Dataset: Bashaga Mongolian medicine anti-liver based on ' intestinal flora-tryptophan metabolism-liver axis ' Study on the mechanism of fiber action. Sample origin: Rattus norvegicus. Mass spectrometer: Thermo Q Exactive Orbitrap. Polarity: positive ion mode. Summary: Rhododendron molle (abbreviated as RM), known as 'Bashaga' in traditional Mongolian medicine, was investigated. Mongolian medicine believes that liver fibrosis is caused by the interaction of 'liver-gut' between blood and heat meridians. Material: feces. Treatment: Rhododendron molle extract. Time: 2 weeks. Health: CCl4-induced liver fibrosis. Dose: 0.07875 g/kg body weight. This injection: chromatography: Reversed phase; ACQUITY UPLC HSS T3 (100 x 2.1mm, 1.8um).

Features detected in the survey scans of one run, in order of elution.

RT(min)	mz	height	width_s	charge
3.65	201.1275	2.9e5	41	-
3.65	477.2951	2.6e5	28	-
3.68	205.1589	1.9e6	15	-
3.68	145.1013	1.7e6	13	-
3.68	191.0816	1.7e6	9	-
3.68	187.1483	1.7e6	9	-
3.68	231.1381	1.4e6	13	-
3.68	303.1704	1.1e6	13	-
3.68	346.2589	1.0e6	11	-
3.68	331.1177	1.0e6	15	-
3.68	237.1486	9.0e5	32	-
3.68	158.1905	7.3e5	15	-
3.68	361.1646	6.7e5	11	-
3.68	365.1955	6.2e5	30	-
3.68	201.0547	5.0e5	9	-
3.68	185.1326	4.7e5	24	-
3.68	347.1853	3.6e5	45	-
3.68	313.1633	3.6e5	11	-
3.68	261.1486	3.1e5	62	-
3.68	371.1126	3.0e5	11	-
3.68	329.1025	2.1e5	11	-
3.72	219.0653	2.0e6	9	-
3.72	175.0755	1.7e6	11	-
3.72	385.2202	8.2e5	26	-
3.72	482.3230	2.9e5	11	-
3.76	591.3176	1.4e6	11	1
3.76	167.0704	1.1e6	19	-
3.76	205.0861	6.8e5	28	-
3.76	565.2552	5.3e5	9	-
3.76	435.2865	4.9e5	43	-
3.76	133.0650	4.8e5	19	-
3.76	116.1074	4.1e5	9	-
3.76	339.2280	4.0e5	11	-
3.76	349.2583	3.7e5	17	-
3.76	157.1013	3.5e5	86	-
3.76	347.1129	2.8e5	26	-
3.79	385.0369	2.4e6	9	-
3.79	309.2061	2.3e6	17	1
3.79	439.3171	2.2e6	15	1
3.79	177.0548	2.1e6	11	-
3.79	426.0633	1.8e6	9	-
3.79	291.1955	1.8e6	36	1
3.79	149.0599	1.5e6	17	-
3.79	205.5494	1.4e6	9	-
3.79	110.5222	1.3e6	24	-
3.79	353.0997	1.1e6	6	-
3.79	168.1021	9.3e5	9	-
3.79	195.0654	9.0e5	9	-
3.79	383.2045	8.8e5	21	-
3.79	371.2413	8.3e5	11	-
3.79	413.2513	8.0e5	24	-
3.79	307.1904	7.5e5	30	-
3.79	229.1435	7.4e5	17	-
3.79	317.2111	6.5e5	69	-
3.79	289.1798	6.3e5	30	-
3.79	331.2479	6.1e5	13	-
3.79	427.2309	6.1e5	21	-
3.79	281.1748	6.0e5	36	-
3.79	288.2170	5.5e5	9	-
3.79	448.2806	5.2e5	13	-
3.79	432.2965	4.9e5	9	-
3.79	335.1852	4.7e5	13	-
3.79	465.3211	4.7e5	62	-
3.79	175.1119	4.5e5	39	-
3.79	181.0861	4.5e5	36	-
3.79	208.0970	4.2e5	17	-
3.79	339.1919	3.8e5	9	-
3.79	371.2047	3.7e5	19	-
3.79	281.1383	3.4e5	17	-
3.79	309.1314	3.2e5	24	-
3.79	225.0759	3.0e5	34	-
3.79	259.1331	2.8e5	13	-
3.79	299.1848	2.8e5	17	-
3.79	415.2674	2.6e5	24	-
3.79	195.1018	2.5e5	47	-
3.79	278.2195	2.5e5	24	-
3.79	129.0701	2.5e5	24	-
3.83	134.0602	2.4e6	9	-
3.83	422.2752	1.7e6	11	-
3.83	179.0704	1.5e6	9	-
3.83	341.1021	1.0e6	19	-
3.83	453.2985	9.6e5	15	-
3.83	273.1675	8.1e5	13	-
3.83	351.2164	8.1e5	58	-
3.83	239.1642	7.4e5	43	-
3.83	137.0599	7.3e5	30	-
3.83	251.1279	7.1e5	11	-
3.83	123.0443	7.0e5	13	-
3.83	288.1959	6.9e5	9	-
3.83	197.0811	6.7e5	13	-
3.83	621.2924	6.0e5	9	-
3.83	151.0755	5.4e5	15	-
3.83	223.1330	4.2e5	43	-
3.83	109.1016	4.0e5	95	-
3.83	233.1174	3.9e5	58	-
3.83	399.2724	3.9e5	35	-
3.83	295.1532	3.6e5	39	-
3.83	339.1793	3.6e5	30	-
3.83	121.0651	3.5e5	41	-
3.83	165.1276	3.4e5	21	-
3.83	305.1751	3.2e5	65	-
3.83	123.0807	3.1e5	30	-
3.83	345.2061	3.1e5	39	-
3.83	627.3382	3.1e5	24	-
3.83	139.0755	3.0e5	41	-
3.83	287.1642	2.4e5	17	-
3.83	107.0496	2.2e5	36	-
3.86	233.1537	2.1e6	15	1
3.86	501.3182	1.4e6	11	-
3.86	243.0879	1.2e6	6	-
3.86	445.2948	1.0e6	60	-
3.86	207.1017	1.0e6	11	-
3.86	476.2998	9.8e5	9	-
3.86	329.2322	5.8e5	19	-
3.86	443.2790	5.5e5	67	-
3.86	193.0861	5.0e5	41	-
3.86	125.0964	4.7e5	19	-
3.86	425.2148	4.5e5	30	-
3.86	409.2200	4.3e5	73	-
3.86	312.2251	4.0e5	9	-
3.86	299.2005	3.8e5	39	-
3.86	430.2257	3.6e5	19	-
3.86	273.2212	3.6e5	26	-
3.86	375.2166	3.5e5	28	-
3.86	517.3136	3.2e5	9	-
3.86	368.2135	3.1e5	19	-
3.86	425.2680	2.7e5	62	-
3.86	401.1613	2.5e5	13	-
3.86	215.1434	2.4e5	15	-
3.86	521.3094	2.2e5	15	-
3.90	441.2018	2.4e6	9	-
3.90	321.1809	2.2e6	9	-
3.90	494.3107	1.6e6	11	-
3.90	299.0915	1.6e6	7	-
3.90	461.3003	1.4e6	13	1
3.90	284.0581	1.3e6	9	-
3.90	422.2286	1.2e6	7	-
3.90	463.1844	9.2e5	9	-
3.90	237.1850	9.1e5	11	-
3.90	197.1174	8.1e5	11	-
3.90	347.2430	7.8e5	11	-
3.90	466.3277	7.1e5	9	-
3.90	319.2267	6.6e5	67	-
3.90	321.2424	6.4e5	45	-
3.90	315.2319	6.2e5	28	-
3.90	265.1799	5.9e5	34	-
3.90	373.1284	5.4e5	22	-
3.90	216.2324	4.7e5	13	-
3.90	147.0806	4.5e5	22	-
3.90	323.1850	4.4e5	43	-
3.90	473.2897	4.2e5	78	-
3.90	579.3504	4.2e5	17	-
3.90	407.2049	4.1e5	35	-
3.90	283.1904	3.6e5	36	-
3.90	341.1949	3.5e5	34	-
3.90	343.2276	3.3e5	41	-
3.90	263.1280	3.3e5	28	-
3.90	581.3661	3.2e5	28	-
3.90	475.2666	3.1e5	39	-
3.90	435.2365	3.0e5	50	-
3.90	491.2997	2.9e5	50	-
3.90	153.0548	2.8e5	32	-
3.90	415.2846	2.8e5	32	-
3.90	577.3349	2.7e5	17	-
3.90	344.2794	2.7e5	15	-
3.90	357.2062	2.5e5	13	-
3.90	437.2521	2.3e5	17	-
3.93	421.3064	1.5e6	15	-
3.93	467.2757	1.3e6	15	1
3.93	299.1277	1.2e6	11	-
3.93	419.2913	6.1e5	35	-
3.93	241.1798	4.2e5	19	-
3.93	276.2040	2.8e5	9	-
3.93	367.2266	2.5e5	17	-
3.97	517.3293	7.6e5	19	-
3.97	359.2692	3.8e5	11	-
3.97	405.1908	3.5e5	17	-
3.97	343.2633	2.7e5	26	-
4.01	267.1380	2.4e6	7	-
4.01	602.2230	1.9e6	9	1
4.01	367.2098	1.7e6	28	-
4.01	246.2428	1.3e6	7	-
4.01	567.1861	1.2e6	13	1
4.01	403.3531	1.1e6	11	-
4.01	327.1591	9.9e5	9	-
4.01	421.2582	7.9e5	26	-
4.01	480.3173	7.6e5	9	-
4.01	327.2167	7.3e5	34	-
4.01	563.3552	7.0e5	45	-
4.01	565.3709	6.4e5	37	-
4.01	505.3155	6.3e5	32	-
4.01	607.3120	6.3e5	11	-
4.01	607.1786	6.3e5	9	-
4.01	303.2319	6.1e5	22	-
4.01	275.1641	5.4e5	11	-
4.01	315.1956	4.7e5	58	-
4.01	657.2892	4.7e5	13	-
4.01	221.1173	4.6e5	30	-
4.01	186.2217	4.6e5	9	-
4.01	433.2201	4.4e5	43	-
4.01	435.1978	3.9e5	11	-
4.01	321.1691	3.9e5	36	-
4.01	323.2580	3.6e5	35	-
4.01	297.2214	3.5e5	39	-
4.01	408.1651	3.3e5	13	-
4.01	357.1352	3.2e5	24	-
4.01	305.2475	3.1e5	26	-
4.01	379.2110	2.9e5	39	-
4.01	335.2365	2.9e5	15	-
4.01	229.1589	2.9e5	11	-
4.01	391.2478	2.9e5	30	-
4.01	455.2795	2.8e5	32	-
4.01	269.1748	2.8e5	9	-
4.04	457.3314	2.2e6	15	1
4.04	315.1226	1.4e6	9	-
4.04	635.3072	1.4e6	9	1
4.04	267.2066	1.4e6	9	-
4.04	411.2357	9.6e5	28	1
4.04	345.1334	9.3e5	9	-
4.04	335.2216	9.1e5	50	-
4.04	351.2316	6.5e5	26	-
4.04	585.1968	6.0e5	11	-
4.04	232.2271	5.7e5	9	-
4.04	477.3209	5.1e5	39	-
4.04	391.2098	4.6e5	26	-
4.04	439.2844	3.9e5	37	-
4.04	203.1068	3.2e5	22	-
4.04	114.0737	3.0e5	39	-
4.04	401.2320	2.8e5	50	-
4.04	104.5075	2.2e5	24	-
4.04	420.2949	2.2e5	15	-
4.08	115.0159	2.8e5	30	-
4.08	171.0346	2.7e5	26	-
4.11	146.0601	1.8e6	9	-
4.11	130.0653	7.9e5	9	-
4.11	253.1951	3.3e5	13	-
4.11	319.1902	3.0e5	65	-
4.11	476.3451	2.7e5	13	-
4.11	281.2264	2.1e5	13	-
4.15	351.2529	1.8e6	13	-
4.15	365.2323	1.5e6	9	-
4.15	609.3276	1.5e6	13	1
4.15	369.2422	1.3e6	30	1
4.15	447.3106	1.2e6	50	1
4.15	483.3109	8.1e5	11	-
4.15	349.2007	7.9e5	37	-
4.15	339.2529	7.9e5	35	-
4.15	341.2474	7.3e5	24	-
4.15	139.1118	5.8e5	13	-
4.15	331.1902	5.8e5	41	-
4.15	423.2890	5.5e5	24	-
4.15	425.2509	5.2e5	24	-
4.15	285.1848	4.1e5	35	-
4.15	505.3525	3.9e5	24	-
4.15	303.1955	3.6e5	52	-
4.15	357.2425	3.6e5	41	-
4.15	269.1900	3.3e5	30	-
4.15	144.0808	3.0e5	13	-
4.15	332.2304	2.9e5	9	-
4.15	305.2110	2.7e5	56	-
4.15	150.0268	2.5e5	15	-
4.15	341.2110	2.3e5	17	-
4.19	429.2999	2.3e6	30	1
4.19	190.0500	1.2e6	9	-
4.19	440.1941	1.1e6	13	-
4.19	359.2580	1.1e6	13	-
4.19	457.2950	7.6e5	69	-
4.19	423.2742	7.3e5	39	-
4.19	293.1855	6.5e5	15	-
4.19	498.3247	5.5e5	13	-
4.19	611.3428	5.4e5	13	-
4.19	326.1960	4.2e5	22	-
4.19	212.1280	3.9e5	11	-
4.19	269.2111	3.9e5	9	-
4.19	348.2249	3.6e5	19	-
4.19	377.2681	3.6e5	15	-
4.19	209.0809	3.4e5	58	-
4.22	110.5221	1.3e6	26	-
4.22	373.3056	1.2e6	13	-
4.22	114.1274	7.6e5	6	-
4.22	449.3262	6.8e5	47	-
4.22	207.0652	5.7e5	54	-
4.22	116.1436	5.5e5	9	-
4.22	251.2004	5.4e5	13	-
4.22	384.2379	5.1e5	17	-
4.22	425.2898	3.9e5	9	-
4.22	326.6849	2.4e5	22	-
4.26	305.1857	1.6e6	11	-
4.26	613.3593	1.2e6	15	1
4.26	447.2724	1.0e6	13	-
4.26	184.0030	6.6e5	32	-
4.26	263.1642	6.4e5	49	-
4.26	200.2079	6.3e5	9	-
4.26	131.5336	6.1e5	35	-
4.26	549.3763	5.8e5	41	-
4.26	128.1433	5.4e5	22	-
4.26	327.1675	5.3e5	9	-
4.26	317.2477	4.7e5	24	-
4.26	561.3396	3.8e5	45	-
4.26	121.9581	2.4e5	30	-
4.30	403.2478	1.9e6	30	1
4.30	275.2006	1.8e6	41	-
4.30	295.2267	1.5e6	62	-
4.30	357.3110	1.3e6	15	-
4.30	427.2841	1.0e6	47	1
4.30	271.6488	1.0e6	19	2
4.30	385.2372	9.0e5	45	-
4.30	401.2684	8.0e5	17	-
4.30	414.3079	7.9e5	13	-
4.30	137.0598	7.8e5	15	-
4.30	299.2368	7.2e5	19	-
4.30	475.3053	7.0e5	69	-
4.30	329.2319	6.4e5	13	-
4.30	397.2567	5.5e5	43	-
4.30	461.2884	5.5e5	30	-
4.30	273.1484	5.3e5	19	-
4.30	393.2258	4.8e5	50	-
4.30	381.2258	4.3e5	43	-
4.30	335.2367	3.9e5	9	-
4.30	435.2737	3.4e5	17	-
4.30	443.2401	3.3e5	24	-
4.30	321.2058	3.3e5	26	-
4.30	433.2945	3.2e5	9	-
4.30	479.2991	2.6e5	32	-
4.33	269.1170	2.2e6	9	-
4.33	417.2630	1.0e6	17	-
4.33	333.2059	8.2e5	58	-
4.33	471.3470	7.4e5	32	-
4.33	399.2527	6.7e5	17	-
4.33	287.2005	6.5e5	39	-
4.33	457.2562	5.2e5	15	-
4.33	191.1066	3.1e5	15	-
4.37	182.1177	1.4e6	9	-
4.37	246.2427	9.2e5	9	-
4.37	162.9845	3.2e5	39	-
4.37	383.2578	3.2e5	26	-
4.37	171.0345	3.2e5	13	-
4.37	161.0962	2.1e5	26	-
4.37	107.0859	2.0e5	9	-
4.40	367.3319	2.1e6	9	-
4.40	287.2692	1.7e6	9	-
4.40	817.5820	1.6e6	6	-
4.40	302.2689	1.0e6	6	-
4.40	245.1536	8.1e5	11	-
4.40	361.2371	4.7e5	32	-
4.40	111.5222	4.0e5	35	-
4.40	301.1622	3.8e5	9	-
4.40	104.5074	3.6e5	80	-
4.40	415.2845	2.7e5	15	-
4.40	104.0307	2.6e5	13	-
4.40	153.0111	2.3e5	24	-
4.40	205.1588	2.2e5	11	-
4.44	423.3257	2.4e6	11	1
4.44	355.2462	1.6e6	9	-
4.44	487.3419	1.4e6	11	-
4.44	469.3313	1.4e6	11	1
4.44	244.6378	1.1e6	9	-
4.44	214.2530	9.7e5	11	-
4.44	472.3488	8.8e5	13	-
4.44	333.2634	8.8e5	7	-
4.44	463.2142	8.2e5	9	-
4.44	421.2581	8.0e5	13	-
4.44	315.2530	7.4e5	11	-
4.44	451.3202	5.9e5	13	-
4.44	384.2591	5.4e5	11	-
4.44	405.3148	5.2e5	15	-
4.44	429.3686	5.1e5	9	-
4.44	319.6956	4.8e5	9	-
4.44	383.2946	4.1e5	13	-
4.44	359.2214	3.9e5	17	-
4.44	151.0354	3.5e5	60	-
4.44	153.9934	3.0e5	15	-
4.44	508.3270	2.6e5	9	-
4.44	471.2744	2.3e5	15	-
4.44	194.9754	2.3e5	35	-
4.44	147.0805	2.0e5	11	-
4.44	386.2408	2.0e5	19	-
4.44	112.5200	1.8e5	15	-
4.44	102.5328	1.8e5	13	-
4.47	298.2740	8.7e5	9	-
4.47	302.2327	7.5e5	9	-
4.47	384.3950	5.8e5	9	-
4.47	158.0030	4.6e5	73	-
4.47	181.0145	3.8e5	11	-
4.47	192.9765	3.4e5	60	-
4.47	201.9928	3.3e5	43	-
4.47	164.0669	2.8e5	30	-
4.47	113.0171	2.7e5	11	-
4.47	180.9899	2.4e5	9	-
4.47	458.2991	2.3e5	11	-
4.47	419.2789	2.2e5	50	-
4.47	493.3159	1.9e5	17	-
4.47	413.2684	1.9e5	9	-
4.51	487.3050	1.4e6	30	-
4.51	353.2316	1.2e6	56	-
4.51	144.9822	7.9e5	62	-
4.51	229.1436	4.3e5	6	-
4.51	296.2300	3.1e5	17	-
4.51	323.2219	3.1e5	22	-
4.51	454.3029	2.6e5	43	-
